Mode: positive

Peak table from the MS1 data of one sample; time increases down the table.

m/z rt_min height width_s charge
110.023 0.06 5.1e0 3 -
297.086 0.09 5.1e0 6 -
114.972 0.10 9.1e0 5 -
100.511 0.11 6.1e0 4 -
128.958 0.12 2.9e1 5 -
144.965 0.13 4.5e0 5 -
143.967 0.14 2.3e1 7 -
281.068 0.14 5.1e0 4 -
185.003 0.14 5.1e0 5 -
185.995 0.15 2.2e1 3 -
139.970 0.16 1.8e1 9 -
220.045 0.17 5.1e0 3 -
258.897 0.18 1.2e1 5 -
107.957 0.19 9.1e0 4 -
155.007 0.20 2.7e1 7 -
115.975 0.20 8.5e0 8 -
114.978 0.21 1.1e1 7 -
159.967 0.21 6.1e0 3 -
135.948 0.22 2.1e1 6 -
145.940 0.22 1.8e1 4 -
142.972 0.24 1.7e1 4 -
145.971 0.24 1.0e1 6 -
112.960 0.24 5.1e0 10 -
111.029 0.25 6.1e0 4 -
158.965 0.26 4.4e1 3 -
143.970 0.27 2.5e1 5 -
201.013 0.27 1.3e1 11 -
130.974 0.28 2.7e1 16 -
186.964 0.28 2.1e1 3 -
107.072 0.28 7.1e0 4 -
128.959 0.29 2.9e1 20 -
185.998 0.29 1.9e1 3 -
115.968 0.30 1.1e1 6 -
112.960 0.31 9.1e0 4 -
102.097 0.33 2.0e1 5 -
135.952 0.33 1.0e1 3 -
118.948 0.34 1.4e1 6 -
128.038 0.35 8.9e0 5 -
241.890 0.38 1.0e1 5 -
142.971 0.40 2.2e1 5 -
174.043 0.40 6.1e0 4 -
111.029 0.40 5.1e0 4 -
129.968 0.40 5.1e0 6 -
100.937 0.41 6.3e0 6 -
107.956 0.41 6.1e0 7 -
149.959 0.42 7.1e0 5 -
130.970 0.43 3.1e1 4 -
102.100 0.44 1.8e1 5 -
117.939 0.47 1.4e1 11 -
111.972 0.47 9.1e0 4 -
142.967 0.47 2.1e1 5 -
303.894 0.50 6.1e0 6 -
107.967 0.52 4.1e0 3 -
143.968 0.52 1.9e1 2 -
144.962 0.52 5.1e0 5 -
102.094 0.53 1.7e1 7 -
111.027 0.54 5.1e0 6 -
139.971 0.55 1.5e1 5 -
118.946 0.55 9.6e0 4 -
102.948 0.55 5.1e0 6 -
186.971 0.56 1.4e1 4 -
182.985 0.57 9.6e0 4 -
112.969 0.58 5.7e0 2 -
135.950 0.60 1.3e1 8 -
128.956 0.62 2.8e1 8 -
143.964 0.63 2.9e1 7 -
185.996 0.63 1.2e1 3 -
223.078 0.65 5.1e0 8 -
142.970 0.66 2.2e1 14 -
139.030 0.66 5.1e0 3 -
102.096 0.67 2.0e1 5 -
149.958 0.69 2.1e1 5 -
102.028 0.69 7.1e0 4 -
441.889 0.70 3.9e1 3 -
301.911 0.70 3.6e1 5 -
757.846 0.70 3.5e1 3 -
556.869 0.70 2.9e1 4 -
755.873 0.70 2.8e1 4 -
133.006 0.70 2.5e1 4 -
116.989 0.70 2.4e1 3 -
156.023 0.70 2.2e1 4 -
446.835 0.70 2.1e1 3 -
244.879 0.70 1.7e1 3 -
611.905 0.71 4.3e1 2 -
610.905 0.71 3.9e1 3 -
256.952 0.71 3.9e1 3 -
445.844 0.71 3.6e1 4 -
497.923 0.71 2.9e1 3 -
152.042 0.71 2.7e1 3 -
115.993 0.71 2.1e1 4 -
681.835 0.71 1.5e1 4 -
303.089 0.71 1.1e1 2 -
171.076 0.72 3.8e1 3 -
110.316 0.72 1.0e1 2 -
222.921 0.73 3.0e1 3 -
710.777 0.73 9.1e0 3 -
267.938 0.74 1.7e1 3 -
1156.461 0.79 4.1e1 2 -
1004.547 0.79 4.1e1 4 -
720.625 0.80 4.3e1 3 -
